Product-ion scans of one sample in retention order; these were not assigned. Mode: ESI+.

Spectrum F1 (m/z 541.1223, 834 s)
- SMALL PEAKS [≤ 5 %]: 148.0693 149.0472 149.0656 200.9534 207.0331 208.0337 221.0853 222.0854 223.0651 223.0838 265.0197 266.0213 284.0499 285.0472 299.0620 300.0628 301.0591 326.9651 327.9647 328.9635 329.9638 341.0175 342.0180 343.0157 344.0165 415.0353 416.0373 417.0347 418.0345
- MID-SIZE PEAKS [5–25 %]: 147.0679 281.0512 282.0518 283.0490
- BIG PEAKS [> 25 %]: 541.1203

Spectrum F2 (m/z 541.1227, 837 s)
- SMALL PEAKS [≤ 5 %]: 147.0679 148.0689 149.0473 149.0656 200.9534 207.0334 208.0331 221.0852 222.0866 223.0644 223.0828 265.0206 266.0206 267.0170 284.0505 285.0461 299.0623 300.0628 301.0598 326.9656 327.9659 328.9633 329.9639 341.0182 342.0186 343.0150 415.0360 416.0365 417.0339 418.0351
- MID-SIZE PEAKS [5–25 %]: 281.0512 282.0521 283.0491
- BIG PEAKS [> 25 %]: 541.1202

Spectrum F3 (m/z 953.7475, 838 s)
- SMALL PEAKS [≤ 5 %]: 158.9667 193.0537 226.9503 297.2979 298.3003 311.3129 445.3369 530.4312 950.8213 951.7345
- BIG PEAKS [> 25 %]: 953.7439

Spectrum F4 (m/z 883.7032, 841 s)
- MID-SIZE PEAKS [5–25 %]: 200.9531 226.9524 395.2359
- BIG PEAKS [> 25 %]: 881.7049 883.7020

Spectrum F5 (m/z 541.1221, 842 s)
- SMALL PEAKS [≤ 5 %]: 148.0685 148.9566 149.0475 149.0647 158.9667 190.9423 207.0332 216.9417 221.0855 222.0867 223.0679 224.0615 265.0210 266.0215 267.0188 284.0479 285.0466 299.0602 300.0609 301.0599 326.9656 328.9643 329.9622 341.0176 342.0187 343.0168 415.0335 416.0373 417.0348
- MID-SIZE PEAKS [5–25 %]: 147.0681 200.9533 281.0508 282.0518 283.0490 327.9660
- BIG PEAKS [> 25 %]: 541.1196

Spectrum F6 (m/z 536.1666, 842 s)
- SMALL PEAKS [≤ 5 %]: 148.0686 149.0480 149.0634 200.9538 222.0858 223.0633 224.0637 248.9889 265.0204 284.0486 300.0619 301.0584 328.9631 343.0140 359.0294 417.0341
- MID-SIZE PEAKS [5–25 %]: 207.0333 221.0847 283.0494 299.0619 327.9657 341.0175 342.0177 344.9758 415.0354 416.0366
- BIG PEAKS [> 25 %]: 147.0683 281.0516 282.0522 326.9655

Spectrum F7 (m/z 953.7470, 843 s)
- SMALL PEAKS [≤ 5 %]: 158.9657 179.0021 181.0002 193.0539 200.9541 226.9525 263.0941 277.1478 297.2980 311.3117 315.3083 445.3340 446.3376 529.4271 530.4286 697.6127 950.8300 951.7308
- BIG PEAKS [> 25 %]: 953.7442

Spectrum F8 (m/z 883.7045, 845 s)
- MID-SIZE PEAKS [5–25 %]: 200.9533 226.9526 783.6849 881.7768
- BIG PEAKS [> 25 %]: 881.7037 883.7029

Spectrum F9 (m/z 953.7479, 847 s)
- SMALL PEAKS [≤ 5 %]: 158.9662 179.0039 193.0569 200.9532 226.9540 253.0226 267.0380 277.1463 297.2971 298.3000 311.3127 313.3143 446.3361 529.4250 530.4335 697.6128
- BIG PEAKS [> 25 %]: 953.7447

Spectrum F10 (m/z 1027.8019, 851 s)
- SMALL PEAKS [≤ 5 %]: 249.0789
- MID-SIZE PEAKS [5–25 %]: 158.9672 200.9527 226.9520 297.2939
- BIG PEAKS [> 25 %]: 1025.8014 1027.7990

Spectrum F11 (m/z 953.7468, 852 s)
- SMALL PEAKS [≤ 5 %]: 158.9649 179.0029 193.0179 193.0540 200.9522 226.9516 253.0198 277.1480 297.2977 298.2985 311.3143 312.3175 371.3136 431.2808 530.4289 546.8649 547.4362 548.4442
- BIG PEAKS [> 25 %]: 953.7441

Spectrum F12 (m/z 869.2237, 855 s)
- SMALL PEAKS [≤ 5 %]: 147.0682 200.9524 208.0318 239.0774 268.0006 268.9962 285.0088 299.0597 359.0659 361.0262 372.1024 373.1003 415.0333 417.0325 430.0891
- MID-SIZE PEAKS [5–25 %]: 207.0325 221.0860 223.0633 238.0801 267.0000 281.0512 282.0524 283.0486 341.0177 342.0173 343.0150 357.0674 358.0664 371.1022 429.0880 431.0839 462.8902
- BIG PEAKS [> 25 %]: 237.0799 355.0690 356.0703 869.2204

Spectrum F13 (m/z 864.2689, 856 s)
- SMALL PEAKS [≤ 5 %]: 163.0613 224.0666 344.0152 373.0999 431.0807 462.8889
- MID-SIZE PEAKS [5–25 %]: 147.0689 200.9537 207.0344 208.0352 221.0850 223.0642 225.0447 226.9519 238.0817 239.0776 267.9989 268.9986 282.0530 283.0490 285.0075 342.0187 343.0138 357.0672 359.0261 371.1018 372.1028 415.0397 429.0893 430.0871
- BIG PEAKS [> 25 %]: 237.0798 266.9990 281.0516 341.0175 355.0696 356.0703

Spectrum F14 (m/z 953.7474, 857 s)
- SMALL PEAKS [≤ 5 %]: 158.9655 179.0031 193.0551 200.9534 226.9541 251.2737 263.0935 267.0340 297.2981 298.3006 311.3147 315.3099 337.1136 371.3160 445.3350 447.3384 478.8776 529.4277 530.4285 614.8541 697.6108 949.8309
- BIG PEAKS [> 25 %]: 953.7440

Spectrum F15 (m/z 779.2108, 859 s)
- SMALL PEAKS [≤ 5 %]: 147.0687 208.0349 209.0301 221.0856 224.0655 269.9944 284.0466 297.0838 299.0632 359.0269 359.0644 360.0267 368.9064 372.1013 430.0892 431.0876 777.2230
- MID-SIZE PEAKS [5–25 %]: 207.0332 223.0644 266.9989 268.0009 268.9972 281.0515 282.0517 283.0495 341.0181 342.0168 343.0157 344.0170 356.0705 357.0681 358.0684 371.1020 429.0874
- BIG PEAKS [> 25 %]: 355.0701 779.2078

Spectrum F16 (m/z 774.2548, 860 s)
- SMALL PEAKS [≤ 5 %]: 222.0858 224.0648 225.0437 265.0207 285.0099 297.0837 298.0845 344.0142 358.0690 360.0308 415.0370 431.0867 445.1222
- MID-SIZE PEAKS [5–25 %]: 147.0685 207.0331 221.0855 223.0642 267.9986 268.9964 282.0522 283.0485 299.0620 342.0189 343.0156 357.0686 359.0286 371.1007 372.1010 373.0976 429.0882 430.0878
- BIG PEAKS [> 25 %]: 266.9996 281.0516 341.0180 355.0699 356.0708

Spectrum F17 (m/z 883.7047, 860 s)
- MID-SIZE PEAKS [5–25 %]: 200.9527 410.8893
- BIG PEAKS [> 25 %]: 881.7056 883.7015

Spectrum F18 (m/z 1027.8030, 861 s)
- SMALL PEAKS [≤ 5 %]: 200.9548 417.2642 615.5014
- MID-SIZE PEAKS [5–25 %]: 226.9512
- BIG PEAKS [> 25 %]: 1025.8042 1027.7997

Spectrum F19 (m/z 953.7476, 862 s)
- SMALL PEAKS [≤ 5 %]: 158.9667 179.0037 193.0530 200.9527 226.9533 253.0208 277.1464 297.2975 298.2991 311.3129 312.3148 381.3925 447.3354 519.3170 529.4257 530.4295 531.4235 547.4357 698.6160 949.8185
- BIG PEAKS [> 25 %]: 953.7434

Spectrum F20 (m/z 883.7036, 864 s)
- SMALL PEAKS [≤ 5 %]: 237.0763
- MID-SIZE PEAKS [5–25 %]: 158.9670 200.9536 226.9525 783.6943
- BIG PEAKS [> 25 %]: 881.7049 883.7012

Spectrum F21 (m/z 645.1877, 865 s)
- SMALL PEAKS [≤ 5 %]: 163.0607 174.9533 207.0697 208.0702 221.0846 226.9526 282.0532 300.9170 310.9251 311.0978 312.0992 313.0989 368.9025 452.8820
- MID-SIZE PEAKS [5–25 %]: 239.0779 281.0512
- BIG PEAKS [> 25 %]: 237.0803 238.0805 645.1860

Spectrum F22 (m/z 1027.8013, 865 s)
- MID-SIZE PEAKS [5–25 %]: 200.9545 226.9518 1022.8600
- BIG PEAKS [> 25 %]: 1025.8044 1027.7985

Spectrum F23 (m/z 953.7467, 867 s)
- SMALL PEAKS [≤ 5 %]: 158.9660 193.0166 193.0528 200.9523 226.9521 253.0191 267.0360 277.1475 297.2968 298.2984 311.3131 445.3304 462.3336 478.8821 529.4271 530.4299 531.4291 603.4828 698.6211 949.8184 951.8251
- BIG PEAKS [> 25 %]: 953.7439

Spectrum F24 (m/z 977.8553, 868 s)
- SMALL PEAKS [≤ 5 %]: 226.9521 937.8549 938.8641 939.8650
- BIG PEAKS [> 25 %]: 977.8531

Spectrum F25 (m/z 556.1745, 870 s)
- MID-SIZE PEAKS [5–25 %]: 148.0687 149.0471 149.0664 174.9562 200.9521 207.0724 210.0306 224.0838 225.0445 225.0806 226.0431 227.0411 240.0943 282.0520 284.0490 295.1013 297.1006 298.0983 299.0606 301.0601 313.1795 343.0129 352.9163 356.0663
- BIG PEAKS [> 25 %]: 147.0677 148.9562 207.0333 208.0336 209.0311 216.9422 221.0853 222.0853 223.0833 281.0506 283.0498 556.1715

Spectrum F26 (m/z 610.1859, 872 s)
- SMALL PEAKS [≤ 5 %]: 223.0823 239.0949 299.0614 327.9659 339.0381 358.0675 402.9818 416.0354
- MID-SIZE PEAKS [5–25 %]: 147.0677 207.0331 222.0862 267.9992 268.9966 282.0518 283.0484 285.0095 326.9655 356.0700 357.0672 400.9836 401.9839 415.0356
- BIG PEAKS [> 25 %]: 221.0851 266.9992 281.0511 355.0696

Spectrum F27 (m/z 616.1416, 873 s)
- SMALL PEAKS [≤ 5 %]: 147.0679 148.0692 149.0650 207.0336 224.0842 241.0923 269.9968 284.0486 285.0104 286.0099 287.0076 326.9672 327.9657 328.9646 359.0655 400.9837 401.9842 403.9822 415.0354 416.0360 417.0344
- MID-SIZE PEAKS [5–25 %]: 221.0850 222.0859 223.0828 266.9998 267.9998 268.9968 281.0512 282.0518 283.0491 355.0697 356.0704 357.0675 358.0686 402.9828
- BIG PEAKS [> 25 %]: 616.1397

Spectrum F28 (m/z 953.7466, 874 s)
- SMALL PEAKS [≤ 5 %]: 180.0038 193.0539 200.9521 226.9518 263.0964 267.0337 297.2974 311.3117 315.3071 381.3879 445.3349 446.3341 529.4286
- BIG PEAKS [> 25 %]: 953.7437

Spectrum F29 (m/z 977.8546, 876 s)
- SMALL PEAKS [≤ 5 %]: 226.9522 436.8939 937.8571 938.8616 939.8590
- BIG PEAKS [> 25 %]: 977.8520

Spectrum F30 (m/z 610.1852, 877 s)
- SMALL PEAKS [≤ 5 %]: 148.0695 149.0474 200.9532 207.0336 223.0837 286.0090 327.9654 339.0380 341.0171 358.0685 402.9818 416.0388 418.9954
- MID-SIZE PEAKS [5–25 %]: 147.0679 222.0864 239.0954 267.9993 268.9976 282.0517 283.0494 285.0099 299.0613 326.9657 357.0670 400.9841 401.9841 415.0361
- BIG PEAKS [> 25 %]: 221.0850 266.9993 281.0513 355.0697 356.0706

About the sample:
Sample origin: Streptomyces
Mass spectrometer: Bruker maXis ESI Quadrupole TOF
Preparation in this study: Strains grown on YPM agar up to 14 days; agar cores extracted with MeOH, SPE (Evolute ABN), C18 UPLC with water/MeOH 0.1% formic acid gradient, Bruker maXis Q-TOF positive ESI, m/z 150-1550.
Extract: methanol, solid phase extraction
Medium: YPM agar
Material: agar culture extract
Tags: Streptomyces, Insect-associated
MassIVE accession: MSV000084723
